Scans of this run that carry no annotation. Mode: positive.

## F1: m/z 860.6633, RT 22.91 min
262.266, 34; 285.002, 42; 351.043, 39; 365.299, 26; 429.401, 32; 430.388, 24; 485.294, 30; 490.161, 27; 519.512, 27; 542.499, 28; 543.502, 39; 590.251, 26; 725.551, 97; 778.404, 45; 843.585, 25; 844.625, 55; 845.626, 100; 847.269, 27

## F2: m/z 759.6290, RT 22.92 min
104.100, 3; 124.997, 13; 126.036, 2; 184.072, 11; 325.311, 2; 338.351, 2; 390.657, 2; 464.219, 2; 542.427, 2; 621.495, 2; 654.165, 2; 673.491, 2; 710.263, 2; 741.661, 2; 754.886, 2; 756.579, 3; 757.601, 18; 759.621, 100

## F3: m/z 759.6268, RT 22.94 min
98.984, 2; 104.108, 3; 115.081, 1; 120.966, 1; 124.997, 11; 146.993, 1; 184.072, 15; 185.062, 2; 341.007, 1; 415.234, 2; 704.598, 2; 708.488, 1; 732.895, 2; 741.527, 2; 756.532, 2; 757.603, 8; 758.049, 1; 759.624, 100

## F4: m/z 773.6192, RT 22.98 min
89.055, 4; 98.980, 3; 109.099, 4; 184.095, 7; 367.180, 3; 385.273, 13; 385.405, 3; 386.282, 3; 615.764, 4; 636.552, 5; 715.491, 3; 731.517, 4; 755.599, 7; 756.595, 12; 757.540, 5; 758.601, 4; 765.783, 4; 773.609, 100

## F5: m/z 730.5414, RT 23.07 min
98.980, 2; 104.105, 3; 117.086, 1; 124.998, 13; 133.085, 1; 184.076, 8; 337.273, 2; 341.331, 1; 392.288, 2; 591.545, 1; 711.567, 7; 712.564, 5; 713.578, 2; 714.573, 1; 727.549, 2; 728.584, 27; 728.808, 2; 730.536, 100

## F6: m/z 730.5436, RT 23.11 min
95.079, 2; 98.980, 3; 104.104, 6; 109.099, 1; 125.000, 24; 125.998, 1; 133.095, 1; 184.075, 21; 337.268, 3; 339.286, 1; 392.285, 2; 587.542, 1; 588.536, 1; 711.555, 5; 712.567, 2; 727.541, 1; 728.584, 17; 730.536, 100

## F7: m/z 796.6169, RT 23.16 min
98.986, 5; 104.106, 4; 120.961, 3; 124.990, 10; 126.024, 5; 184.086, 15; 254.268, 3; 308.198, 4; 319.256, 3; 491.805, 4; 496.760, 5; 589.557, 3; 609.414, 3; 655.754, 3; 712.501, 3; 725.533, 4; 751.665, 4; 796.615, 100

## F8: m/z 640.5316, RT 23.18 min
116.041, 5; 123.040, 4; 297.306, 4; 341.327, 11; 342.351, 5; 371.227, 26; 385.367, 12; 386.369, 6; 410.347, 4; 459.279, 4; 491.440, 6; 535.439, 8; 608.385, 5; 623.510, 100; 624.303, 5; 624.506, 29; 625.523, 4; 640.534, 68

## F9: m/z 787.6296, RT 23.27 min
98.996, 4; 125.001, 5; 185.085, 3; 341.296, 3; 507.308, 3; 548.333, 19; 578.515, 3; 603.525, 3; 604.537, 4; 625.521, 4; 648.627, 5; 683.443, 3; 730.507, 6; 731.516, 5; 732.517, 4; 746.834, 6; 760.482, 3; 787.620, 100

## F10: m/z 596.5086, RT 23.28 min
104.103, 12; 124.994, 9; 265.171, 9; 319.218, 12; 328.203, 19; 341.335, 13; 355.246, 10; 367.355, 10; 385.353, 20; 386.361, 10; 411.257, 10; 445.280, 10; 491.415, 15; 579.478, 100; 579.642, 9; 580.470, 56; 594.390, 37; 596.510, 21

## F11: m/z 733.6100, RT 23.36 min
104.101, 12; 124.997, 13; 184.072, 9; 313.725, 2; 460.424, 2; 610.772, 2; 637.507, 2; 654.737, 2; 712.563, 2; 714.437, 2; 726.580, 2; 729.058, 2; 730.164, 2; 730.551, 30; 730.802, 2; 731.580, 37; 732.057, 2; 733.606, 100

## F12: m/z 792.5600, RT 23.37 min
105.064, 3; 109.104, 3; 117.065, 3; 124.996, 6; 184.068, 10; 356.294, 3; 392.275, 4; 549.379, 3; 562.257, 3; 651.531, 8; 652.543, 14; 653.556, 50; 654.558, 21; 655.526, 5; 674.404, 5; 708.856, 4; 781.597, 3; 792.554, 100

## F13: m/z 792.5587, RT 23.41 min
96.087, 4; 99.076, 4; 104.111, 4; 124.997, 10; 184.076, 5; 356.302, 5; 388.127, 4; 397.742, 4; 551.333, 5; 635.671, 5; 651.534, 14; 652.522, 20; 653.547, 100; 654.558, 41; 655.569, 10; 725.036, 6; 736.123, 4; 792.557, 90

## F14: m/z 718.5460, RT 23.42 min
95.074, 5; 104.105, 7; 123.114, 5; 124.996, 7; 184.073, 8; 454.280, 6; 503.309, 6; 575.505, 18; 576.500, 16; 577.516, 100; 577.685, 7; 578.522, 53; 579.505, 10; 586.415, 6; 619.426, 6; 700.466, 5; 701.456, 6; 718.545, 48

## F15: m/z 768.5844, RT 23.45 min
95.085, 1; 104.107, 3; 105.064, 1; 119.083, 2; 124.996, 10; 145.100, 1; 184.073, 7; 185.079, 1; 341.311, 1; 344.188, 2; 625.514, 11; 626.517, 5; 627.534, 17; 628.539, 9; 629.535, 2; 672.496, 1; 766.538, 4; 768.588, 100

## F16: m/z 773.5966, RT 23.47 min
98.977, 4; 104.103, 8; 119.083, 9; 121.082, 5; 124.998, 16; 307.299, 5; 344.182, 12; 385.264, 99; 386.273, 20; 390.276, 35; 391.264, 13; 392.294, 26; 508.260, 11; 633.524, 31; 634.527, 6; 635.541, 10; 756.526, 5; 773.593, 100

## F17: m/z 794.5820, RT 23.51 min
98.985, 6; 104.105, 22; 105.065, 9; 109.094, 8; 124.992, 17; 146.979, 5; 184.070, 9; 341.278, 6; 356.286, 8; 391.114, 6; 632.715, 5; 651.469, 7; 653.545, 57; 654.552, 100; 655.550, 17; 656.567, 11; 785.491, 6; 794.583, 80

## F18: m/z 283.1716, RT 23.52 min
104.041, 88; 118.063, 77; 125.031, 67; 168.895, 50; 240.038, 100; 257.106, 83

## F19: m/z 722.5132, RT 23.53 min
115.068, 39; 288.207, 43; 331.240, 35; 337.222, 89; 377.251, 39; 468.308, 37; 470.324, 80; 493.328, 37; 528.363, 38; 577.510, 36; 578.518, 92; 579.520, 41; 584.407, 33; 586.414, 82; 626.452, 37; 702.493, 58; 719.554, 100; 720.577, 87

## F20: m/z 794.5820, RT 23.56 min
95.087, 6; 104.102, 7; 109.104, 6; 119.085, 8; 135.114, 5; 184.076, 12; 387.270, 8; 496.747, 6; 509.467, 5; 653.548, 77; 654.552, 62; 654.798, 7; 655.544, 27; 656.559, 5; 736.509, 7; 781.510, 6; 786.581, 5; 794.584, 100

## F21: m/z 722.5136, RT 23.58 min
104.105, 35; 361.277, 37; 377.246, 44; 395.260, 37; 407.295, 34; 412.297, 44; 435.287, 43; 452.306, 33; 493.318, 36; 528.377, 34; 533.325, 35; 578.522, 94; 587.412, 40; 644.460, 43; 703.512, 45; 719.564, 78; 720.584, 100; 722.504, 85

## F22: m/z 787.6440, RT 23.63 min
98.977, 3; 125.003, 9; 146.982, 4; 184.071, 6; 185.082, 4; 339.280, 3; 464.200, 4; 548.324, 6; 565.730, 4; 603.529, 4; 604.535, 4; 649.525, 8; 731.481, 3; 742.503, 4; 767.002, 3; 769.696, 5; 775.967, 5; 787.645, 100

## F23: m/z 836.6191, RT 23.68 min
125.002, 83; 285.025, 39; 309.287, 42; 372.197, 34; 538.757, 42; 653.605, 58; 654.542, 100; 655.533, 34; 672.978, 44; 780.555, 62; 781.542, 46; 782.580, 43; 787.494, 37; 795.606, 44; 809.548, 36; 820.400, 90; 821.423, 61; 831.592, 42

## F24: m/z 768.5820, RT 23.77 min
98.981, 2; 104.105, 2; 105.068, 3; 109.094, 2; 121.097, 2; 124.996, 7; 184.075, 4; 330.269, 2; 339.282, 2; 342.158, 2; 344.185, 3; 625.517, 38; 626.524, 23; 627.527, 20; 628.539, 11; 629.533, 4; 766.541, 11; 768.582, 100

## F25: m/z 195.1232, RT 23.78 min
96.103, 100; 97.067, 13; 97.226, 14; 107.044, 26

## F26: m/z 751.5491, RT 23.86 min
115.073, 24; 284.717, 11; 291.222, 16; 319.212, 19; 337.221, 14; 364.264, 44; 389.296, 100; 390.305, 26; 435.279, 12; 493.339, 15; 512.324, 12; 586.412, 10; 609.520, 13; 611.535, 36; 612.536, 11; 644.477, 11; 692.493, 12; 749.552, 11

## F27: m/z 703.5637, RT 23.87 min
98.971, 3; 104.100, 9; 124.994, 10; 133.092, 3; 184.079, 8; 503.315, 6; 563.560, 3; 565.403, 3; 618.416, 5; 632.582, 3; 636.854, 4; 647.375, 4; 657.475, 5; 685.485, 6; 687.436, 10; 700.126, 3; 700.473, 5; 703.558, 100

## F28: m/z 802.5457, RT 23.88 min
95.086, 59; 125.006, 80; 131.082, 58; 366.289, 74; 413.305, 55; 419.285, 51; 524.289, 61; 527.346, 56; 620.474, 56; 621.484, 95; 648.426, 100; 664.542, 61; 743.722, 56; 744.438, 76; 745.452, 81; 751.496, 55; 768.662, 51; 787.576, 53

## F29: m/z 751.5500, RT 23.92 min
115.076, 20; 125.000, 12; 349.250, 11; 364.261, 42; 389.301, 100; 390.302, 19; 401.275, 10; 528.364, 14; 533.327, 13; 568.505, 19; 587.421, 10; 609.525, 50; 610.521, 26; 611.533, 44; 612.545, 11; 644.482, 19; 692.483, 37; 693.512, 12

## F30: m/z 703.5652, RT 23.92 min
104.102, 7; 124.999, 18; 184.074, 11; 299.070, 6; 379.194, 4; 503.318, 8; 533.169, 4; 617.421, 4; 683.653, 5; 685.437, 6; 685.582, 5; 686.557, 7; 687.468, 10; 688.466, 8; 689.473, 10; 691.471, 4; 701.491, 4; 703.559, 100

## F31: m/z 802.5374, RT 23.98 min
93.069, 6; 104.111, 11; 184.067, 9; 258.096, 6; 312.262, 6; 349.229, 5; 353.052, 6; 547.324, 6; 619.465, 13; 648.409, 6; 721.449, 6; 725.585, 11; 743.442, 18; 744.463, 10; 758.524, 7; 759.532, 10; 786.537, 8; 802.532, 100

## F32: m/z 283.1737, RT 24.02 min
121.104, 68; 133.081, 100; 144.072, 78; 266.090, 68; 281.090, 33

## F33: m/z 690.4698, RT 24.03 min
98.978, 4; 105.068, 4; 124.996, 5; 184.068, 6; 185.077, 1; 434.231, 1; 528.365, 2; 597.305, 1; 605.393, 2; 609.994, 1; 645.441, 3; 671.508, 2; 673.438, 7; 674.420, 3; 674.635, 2; 675.452, 2; 688.485, 4; 690.466, 100

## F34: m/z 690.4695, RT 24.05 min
86.090, 2; 98.975, 2; 125.003, 3; 311.266, 1; 313.068, 1; 381.371, 2; 494.507, 1; 576.468, 1; 597.381, 1; 646.422, 1; 658.376, 1; 672.417, 1; 673.427, 5; 673.680, 1; 674.408, 3; 675.453, 1; 688.481, 2; 690.467, 100

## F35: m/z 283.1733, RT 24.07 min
117.064, 57; 125.007, 100; 154.031, 20; 154.818, 16; 165.060, 47; 188.170, 11; 257.081, 46

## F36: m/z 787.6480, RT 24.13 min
98.982, 8; 104.111, 6; 124.995, 14; 184.069, 20; 322.009, 6; 339.289, 5; 473.357, 5; 542.378, 6; 548.535, 4; 586.414, 5; 603.515, 6; 604.539, 4; 645.461, 4; 726.470, 5; 727.547, 5; 780.537, 6; 784.218, 6; 787.648, 100

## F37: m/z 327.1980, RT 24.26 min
102.044, 34; 102.130, 26; 123.109, 8; 195.840, 25; 265.746, 12; 279.026, 10; 282.288, 24; 283.167, 100; 284.156, 7; 286.158, 5; 325.659, 8

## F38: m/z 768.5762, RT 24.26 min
93.069, 4; 104.104, 3; 107.081, 3; 109.091, 4; 124.993, 6; 282.266, 3; 330.278, 3; 342.161, 4; 625.517, 100; 626.515, 58; 627.532, 26; 628.556, 4; 754.466, 5; 758.561, 38; 759.573, 21; 760.571, 7; 766.527, 24; 768.580, 66

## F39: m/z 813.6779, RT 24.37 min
104.103, 4; 117.110, 2; 124.999, 4; 184.088, 3; 185.083, 3; 291.246, 3; 293.193, 2; 299.710, 2; 340.241, 3; 374.261, 3; 465.312, 3; 628.554, 3; 758.562, 100; 758.825, 6; 759.572, 26; 760.562, 3; 776.321, 2; 813.675, 23

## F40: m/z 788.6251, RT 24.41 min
104.099, 3; 124.994, 6; 184.073, 14; 185.083, 3; 357.355, 3; 478.346, 3; 525.381, 3; 591.358, 4; 592.349, 3; 640.564, 3; 661.446, 3; 690.439, 3; 731.577, 4; 745.524, 4; 756.527, 3; 772.549, 3; 780.537, 3; 788.624, 100

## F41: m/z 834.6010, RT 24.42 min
98.981, 16; 124.996, 15; 125.996, 9; 257.234, 11; 292.297, 13; 367.257, 10; 432.076, 9; 484.961, 10; 493.323, 10; 494.284, 9; 527.151, 11; 528.357, 10; 651.519, 7; 718.607, 8; 738.427, 8; 772.607, 8; 780.543, 24; 834.600, 100

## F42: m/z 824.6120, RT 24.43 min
117.084, 37; 124.992, 100; 155.100, 35; 313.721, 46; 328.743, 31; 352.811, 43; 386.790, 38; 465.445, 30; 493.325, 46; 526.579, 33; 528.400, 34; 533.308, 33; 534.312, 36; 586.399, 30; 598.448, 31; 634.404, 33; 703.504, 33; 818.563, 32

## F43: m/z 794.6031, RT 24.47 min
104.102, 5; 119.084, 6; 124.993, 4; 296.269, 3; 319.737, 5; 389.279, 4; 465.339, 3; 627.440, 3; 655.554, 5; 686.479, 3; 737.448, 18; 738.431, 6; 758.556, 3; 759.564, 4; 760.573, 5; 780.544, 13; 790.341, 3; 794.603, 100

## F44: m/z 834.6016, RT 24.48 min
104.099, 8; 115.077, 7; 117.998, 5; 125.025, 7; 146.972, 7; 179.963, 10; 184.078, 20; 384.847, 9; 530.396, 5; 575.488, 8; 652.675, 5; 654.519, 8; 678.445, 16; 753.718, 5; 759.571, 8; 776.570, 8; 829.048, 8; 834.602, 100

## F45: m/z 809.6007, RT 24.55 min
104.103, 29; 115.073, 59; 124.997, 61; 184.075, 97; 284.704, 100; 290.733, 48; 313.727, 38; 314.216, 30; 395.257, 58; 470.330, 28; 493.351, 25; 528.372, 34; 586.416, 33; 644.452, 54; 645.433, 31; 649.423, 34; 760.540, 23; 800.545, 26

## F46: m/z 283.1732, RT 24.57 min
105.064, 85; 116.059, 67; 117.958, 67; 118.062, 92; 125.011, 100; 193.096, 73; 199.206, 58

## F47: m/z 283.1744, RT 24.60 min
133.084, 100; 154.045, 56; 190.055, 68; 270.143, 85

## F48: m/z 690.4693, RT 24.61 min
98.982, 1; 124.996, 7; 184.075, 2; 313.731, 1; 347.208, 1; 394.266, 1; 394.845, 1; 396.266, 1; 411.295, 1; 470.348, 1; 494.260, 1; 503.289, 5; 504.301, 1; 673.413, 2; 674.431, 1; 675.477, 2; 688.468, 5; 690.469, 100

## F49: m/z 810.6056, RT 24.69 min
86.085, 4; 117.092, 4; 124.996, 20; 147.080, 4; 184.071, 13; 282.203, 5; 289.180, 5; 395.268, 5; 468.314, 5; 475.293, 7; 596.415, 5; 627.533, 16; 628.542, 5; 631.637, 7; 695.524, 5; 793.673, 5; 795.682, 5; 810.608, 100

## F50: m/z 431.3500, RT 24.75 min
105.065, 15; 109.098, 7; 123.080, 5; 139.061, 6; 149.147, 5; 263.171, 5; 273.185, 4; 277.232, 9; 299.146, 5; 305.215, 7; 338.335, 5; 357.269, 6; 372.321, 6; 385.353, 9; 403.316, 5; 414.337, 6; 429.357, 19; 431.346, 100

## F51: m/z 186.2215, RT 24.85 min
115.053, 18; 130.158, 100; 130.749, 3; 182.455, 2

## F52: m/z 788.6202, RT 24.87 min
109.102, 3; 124.999, 5; 140.122, 2; 184.066, 4; 185.065, 4; 186.086, 2; 328.199, 2; 489.286, 3; 603.528, 4; 604.524, 3; 608.489, 2; 647.505, 13; 648.530, 3; 651.543, 5; 728.373, 2; 744.573, 4; 783.570, 3; 788.620, 100

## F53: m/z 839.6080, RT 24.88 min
117.086, 38; 283.263, 38; 287.175, 47; 300.215, 38; 359.217, 62; 396.293, 34; 400.198, 35; 470.333, 37; 473.274, 38; 475.289, 100; 484.385, 41; 533.325, 54; 589.357, 41; 591.351, 44; 592.327, 50; 606.378, 41; 649.403, 42; 824.560, 51

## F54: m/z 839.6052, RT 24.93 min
115.071, 55; 117.088, 89; 303.245, 49; 329.321, 37; 335.416, 42; 359.209, 80; 417.232, 43; 453.295, 49; 475.270, 43; 533.317, 100; 587.435, 41; 632.468, 38; 644.437, 44; 702.490, 68; 707.451, 85; 709.447, 37; 765.509, 52; 769.539, 38

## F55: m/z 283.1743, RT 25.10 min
84.005, 15; 105.027, 100; 133.084, 100; 165.062, 92; 206.090, 48; 249.077, 40

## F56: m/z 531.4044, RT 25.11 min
91.055, 6; 101.064, 13; 103.040, 13; 104.996, 14; 105.067, 18; 107.077, 6; 269.220, 9; 270.235, 9; 273.189, 7; 291.192, 7; 330.277, 6; 345.202, 10; 346.199, 5; 389.264, 100; 390.266, 42; 391.280, 20; 431.350, 7; 432.359, 5

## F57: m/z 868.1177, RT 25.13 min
282.004, 57; 361.264, 45; 407.286, 60; 417.322, 53; 441.299, 46; 475.277, 46; 528.357, 52; 533.337, 55; 589.346, 42; 591.341, 76; 627.448, 41; 649.402, 98; 703.537, 43; 704.502, 49; 707.452, 100; 760.520, 41; 811.597, 42; 824.545, 53

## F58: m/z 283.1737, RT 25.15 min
105.027, 96; 116.047, 100; 126.038, 81; 149.089, 15; 170.121, 21; 222.907, 27; 255.073, 77

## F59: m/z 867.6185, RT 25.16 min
290.738, 40; 291.213, 43; 378.264, 41; 395.270, 39; 410.287, 35; 417.238, 33; 444.848, 39; 449.328, 33; 475.291, 32; 496.839, 43; 529.357, 32; 589.379, 33; 591.370, 31; 613.442, 36; 644.445, 35; 707.445, 38; 725.941, 32; 823.538, 100

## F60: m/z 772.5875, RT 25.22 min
98.986, 9; 103.033, 7; 109.094, 5; 115.074, 6; 121.097, 5; 125.007, 8; 147.146, 4; 184.073, 9; 285.199, 6; 353.215, 5; 397.268, 6; 491.450, 6; 674.581, 4; 677.547, 5; 713.467, 5; 737.494, 6; 757.746, 5; 772.593, 100

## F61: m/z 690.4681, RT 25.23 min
104.107, 2; 184.069, 3; 264.275, 2; 309.228, 2; 339.339, 3; 355.260, 2; 389.275, 3; 437.285, 2; 503.289, 4; 504.311, 2; 540.411, 3; 547.643, 2; 586.430, 2; 626.475, 3; 673.456, 4; 687.319, 2; 688.477, 11; 690.468, 100

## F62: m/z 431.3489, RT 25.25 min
107.046, 32; 109.099, 15; 112.035, 13; 121.066, 16; 124.078, 15; 144.119, 12; 158.176, 12; 279.183, 23; 291.195, 23; 309.191, 19; 311.302, 15; 319.239, 15; 325.230, 11; 359.285, 14; 375.346, 14; 412.353, 11; 415.236, 22; 429.373, 100

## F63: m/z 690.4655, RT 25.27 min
98.979, 3; 107.106, 4; 125.006, 10; 184.066, 6; 328.016, 3; 503.296, 8; 505.398, 4; 547.410, 4; 550.463, 4; 596.235, 3; 628.449, 3; 628.582, 6; 634.452, 4; 671.487, 4; 672.924, 3; 673.474, 4; 688.474, 16; 690.472, 100

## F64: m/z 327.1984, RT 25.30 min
133.077, 34; 277.221, 28; 278.810, 15; 280.087, 24; 281.125, 34; 281.915, 8; 283.004, 12; 283.075, 15; 283.175, 100; 283.903, 3; 285.202, 31; 296.036, 27

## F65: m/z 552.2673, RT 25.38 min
92.049, 2; 283.166, 3; 296.331, 3; 298.351, 8; 299.368, 4; 313.187, 3; 375.331, 2; 389.274, 4; 411.250, 18; 413.265, 5; 415.266, 2; 463.225, 2; 509.218, 30; 510.234, 10; 550.626, 100; 552.270, 25

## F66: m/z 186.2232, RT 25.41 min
97.049, 16; 104.054, 18; 110.054, 10; 130.156, 100; 170.143, 10

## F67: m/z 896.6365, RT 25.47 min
115.088, 32; 337.205, 35; 349.248, 42; 350.153, 30; 359.201, 58; 383.236, 35; 417.250, 45; 476.281, 28; 489.430, 53; 532.210, 28; 533.330, 39; 571.407, 29; 573.365, 38; 586.428, 27; 707.444, 100; 744.550, 28; 819.575, 47; 831.618, 28

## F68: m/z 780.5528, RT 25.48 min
95.078, 2; 104.110, 2; 109.121, 3; 115.074, 2; 134.095, 4; 262.192, 3; 306.269, 3; 439.198, 3; 464.341, 3; 555.375, 3; 568.399, 2; 575.492, 5; 641.579, 3; 645.462, 3; 702.657, 3; 721.474, 11; 722.475, 4; 780.548, 100

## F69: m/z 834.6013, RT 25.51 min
115.072, 40; 117.088, 26; 124.992, 18; 184.073, 17; 262.199, 19; 291.228, 25; 313.723, 15; 320.249, 16; 372.268, 18; 409.779, 15; 475.289, 16; 494.343, 16; 496.834, 15; 525.379, 18; 649.392, 16; 761.554, 25; 804.471, 15; 834.601, 100

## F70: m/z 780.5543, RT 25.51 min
95.083, 4; 109.106, 6; 121.099, 3; 125.000, 5; 146.972, 4; 184.081, 3; 319.190, 3; 424.326, 3; 453.286, 3; 519.369, 3; 523.158, 3; 563.406, 4; 640.506, 3; 715.338, 3; 721.471, 10; 722.484, 5; 723.511, 3; 780.546, 100

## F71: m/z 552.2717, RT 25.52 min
91.052, 3; 95.085, 2; 105.067, 4; 120.959, 4; 287.319, 2; 298.344, 16; 411.255, 18; 412.246, 5; 414.264, 3; 463.210, 9; 464.224, 4; 509.228, 38; 510.234, 7; 550.625, 100; 552.273, 21

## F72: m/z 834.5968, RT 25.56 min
115.071, 22; 157.117, 16; 291.199, 14; 308.241, 20; 314.231, 13; 335.209, 20; 343.751, 21; 396.263, 12; 400.783, 12; 528.368, 13; 621.434, 13; 644.445, 17; 650.464, 19; 702.507, 14; 703.512, 25; 761.518, 20; 818.568, 22; 834.586, 100

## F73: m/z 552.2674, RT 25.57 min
95.086, 2; 105.062, 3; 109.099, 3; 120.962, 5; 283.166, 3; 298.345, 15; 313.172, 2; 411.249, 11; 413.267, 6; 463.233, 3; 506.258, 4; 507.444, 3; 509.225, 44; 510.247, 4; 511.245, 2; 549.347, 3; 550.622, 100; 552.272, 26

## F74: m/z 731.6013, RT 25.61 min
104.103, 6; 105.113, 3; 124.995, 9; 125.999, 4; 144.066, 3; 184.065, 5; 484.362, 5; 518.335, 4; 519.334, 4; 547.371, 4; 589.511, 4; 590.523, 4; 657.710, 4; 669.352, 4; 712.569, 4; 728.526, 5; 729.582, 21; 731.598, 100

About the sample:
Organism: Homo sapiens
MS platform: micrOTOF-Q II
Material: blood
Clinical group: COVID-19 (SARS-CoV-2), hospitalized
Method: reverse phase C18, ESI positive, micrOTOF-Q II
Extract: acetonitrile-methanol (1:1)
Data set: Randomized clinical trial for the treatment of moderate to severe cases of the disease caused by the new coronavirus-2019 with chloroquine and placebo versus chloroquine and colchicine
Keywords: SARS-CoV-2, Covid-19, chloroquine, colchicine, CoronaMassKB
Repository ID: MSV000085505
